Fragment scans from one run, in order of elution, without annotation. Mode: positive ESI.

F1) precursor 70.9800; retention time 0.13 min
'56.5072','25';'61.4658','32';'70.9800','100'

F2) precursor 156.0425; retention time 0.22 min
'57.0319','23';'84.9537','32';'89.9677','49';'98.9742','59';'103.9722','69';'105.9905','33';'106.9567','30';'112.0517','39';'114.9907','35';'120.9528','35';'137.9306','24';'138.9629','41';'146.9120','38';'156.0453','100'

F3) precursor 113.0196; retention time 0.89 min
'57.0689','6';'68.9641','9';'68.9797','10';'82.9413','5';'84.9587','75';'94.9393','4';'95.0086','100';'100.9524','2';'103.9817','4';'113.0193','67'

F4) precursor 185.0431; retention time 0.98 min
'88.9499','6';'139.9598','3';'152.9783','7';'156.8927','11';'156.9120','4';'156.9316','3';'156.9527','15';'166.9406','15';'166.9650','52';'166.9946','13';'167.0118','12';'168.2017','5';'175.9277','5';'185.0426','100'

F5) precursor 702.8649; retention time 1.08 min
'90.9767','11';'158.9631','10';'226.9519','100';'294.9388','8';'362.9257','28';'430.9152','12'

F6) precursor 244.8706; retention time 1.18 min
'64.9179','18';'244.8719','100'

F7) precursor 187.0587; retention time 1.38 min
'80.9467','18';'136.9299','34';'187.0606','100'

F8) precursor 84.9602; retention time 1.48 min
'57.0338','7';'84.9601','100'

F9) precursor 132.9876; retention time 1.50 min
'61.0386','11';'86.9922','4';'90.0539','4';'101.0092','32';'101.0613','1';'101.8963','1';'114.9895','6';'116.1067','2';'132.9877','100'

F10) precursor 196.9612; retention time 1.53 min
'62.9635','2';'80.9470','100';'98.9838','83';'168.9918','5';'169.0687','5';'178.9151','3';'196.9617','92'

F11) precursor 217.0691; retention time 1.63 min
'98.9174','15';'112.9234','12';'119.0101','19';'156.0985','100';'156.1449','7';'180.9034','28';'184.9315','66';'184.9535','10';'198.9783','12'

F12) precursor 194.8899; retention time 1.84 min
'130.9651','8';'135.0031','100';'135.0256','7';'148.0312','18';'148.0533','3';'163.1249','6';'163.8226','5';'174.9720','41';'176.8649','5';'176.9603','16';'194.8894','69'

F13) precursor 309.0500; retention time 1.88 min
'56.9644','8';'80.9480','10';'84.9598','4';'100.9913','12';'128.9865','75';'135.0031','23';'145.0172','6';'155.0038','3';'173.0125','100';'174.9916','9';'201.0066','12';'210.9848','3';'219.0172','40';'272.9406','4'

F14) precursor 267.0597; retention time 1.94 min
'83.0852','17';'102.9850','13';'103.0309','4';'130.9824','18';'135.0000','32';'135.0401','9';'136.9302','50';'158.9124','3';'162.9386','4';'165.2043','1';'174.8674','2';'174.9847','15';'248.9934','21';'267.0593','100'

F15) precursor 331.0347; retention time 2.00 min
'100.9912','39';'128.9850','27';'142.9399','16';'150.9772','23';'158.1158','22';'168.9796','100';'173.0131','95';'195.0090','84';'210.9361','18';'212.9737','17';'219.0133','17';'222.9770','19';'223.0045','18';'241.0007','98'

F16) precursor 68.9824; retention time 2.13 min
'68.9831','100';'68.9957','92';'69.0326','16';'69.0447','67';'69.0703','90';'69.1020','3'

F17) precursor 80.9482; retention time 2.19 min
'65.9952','1';'80.9480','100'

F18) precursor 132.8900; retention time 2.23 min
'68.9823','5';'76.9969','7';'86.9543','22';'88.9682','50';'90.0544','15';'96.9364','4';'96.9881','5';'100.9299','9';'101.0078','100';'114.9900','36';'115.0372','4';'123.9524','9';'128.9841','11';'132.8928','38'

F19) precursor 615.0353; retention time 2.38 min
'127.0089','8';'168.9836','30';'186.9943','34';'191.0160','8';'215.0160','14';'230.9825','100';'256.9963','9';'317.0145','24';'318.9985','17';'361.0120','16';'386.9879','12';'404.9958','59';'423.0085','71';'428.9527','9'

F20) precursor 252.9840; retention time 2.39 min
'56.0503','13';'61.0385','36';'84.9608','14';'90.9759','6';'111.0103','5';'129.0150','13';'148.9604','25';'163.9760','8';'169.0360','9';'189.9555','4';'192.9429','3';'206.9829','100';'207.1991','4';'252.9820','10'

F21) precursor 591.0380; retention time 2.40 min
'84.9607','13';'168.9781','11';'185.0506','13';'186.9945','23';'230.9804','100';'249.9783','12';'255.0190','11';'256.9937','12';'318.9960','16';'326.9932','12';'358.9464','14';'386.9882','13';'404.9979','48';'423.0089','54'

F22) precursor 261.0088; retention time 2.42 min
'68.9791','33';'83.0346','97';'86.9906','20';'101.0058','17';'111.0291','42';'113.0066','20';'115.9959','28';'127.0233','59';'153.0026','100';'169.0002','19';'179.9990','29';'180.9975','65';'196.9910','34';'224.9887','29'

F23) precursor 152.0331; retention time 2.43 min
'53.0095','14';'53.0255','3';'58.0625','48';'59.0738','80';'80.9656','44';'81.0150','2';'96.0207','100';'96.0720','2';'96.9673','2'

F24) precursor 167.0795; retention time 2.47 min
'84.9597','6';'102.9395','45';'106.9754','13';'120.9538','100';'121.9566','27';'135.9071','30';'148.9519','80';'148.9765','17';'167.0772','32'

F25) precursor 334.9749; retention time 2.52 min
'124.9907','8';'132.9884','64';'143.0020','19';'147.0048','8';'160.9490','8';'176.8630','7';'190.9917','6';'200.9887','10';'218.9278','6';'226.9679','6';'236.9991','100';'257.9365','8';'274.9480','5';'316.9280','7'

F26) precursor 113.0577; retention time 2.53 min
'54.0349','9';'58.9521','95';'60.9842','37';'62.9459','49';'62.9581','39';'74.9984','100';'75.0243','8';'76.9284','51';'76.9619','65';'82.9691','14';'86.0622','31';'92.9946','18';'94.9649','67';'94.9919','10'

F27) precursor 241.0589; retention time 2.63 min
'61.0397','100';'62.0417','3';'65.0410','4';'142.9466','8';'144.9915','3';'168.0989','3';'172.9371','2';'181.0269','85';'186.8317','2';'194.9216','3'

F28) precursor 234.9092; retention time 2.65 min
'70.0639','10';'86.0589','4';'97.0289','11';'118.0823','9';'162.9070','8';'163.0173','8';'189.0327','5';'191.9352','8';'192.9945','4';'202.8005','4';'202.8846','5';'216.8633','3';'216.9095','3';'234.9082','100'

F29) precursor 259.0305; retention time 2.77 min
'60.9553','28';'97.0131','33';'113.0062','30';'128.0318','19';'141.0060','100';'142.9615','19';'154.9696','49';'159.0150','29';'169.0058','15';'194.9654','45';'195.0161','25';'222.9608','31';'223.0105','68';'241.0193','77'

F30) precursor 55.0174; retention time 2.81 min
'55.0181','100';'55.0309','29';'55.0535','38';'55.2220','2';'55.2706','3'

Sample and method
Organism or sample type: Mus musculus
Instrument: 6545 Q-TOF LC/MS
Sample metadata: material: bronchoalveolar lavage fluid; treatment: sham; latitude and longitude as deposited: 40.00 N, 83.02 W; health: ARDS (acute respiratory distress syndrome); extract: chloroform-methanol-water (1:3:1)
Project: Untargeted metabolomics of mice BALF (treatment of ARDS with EVs)
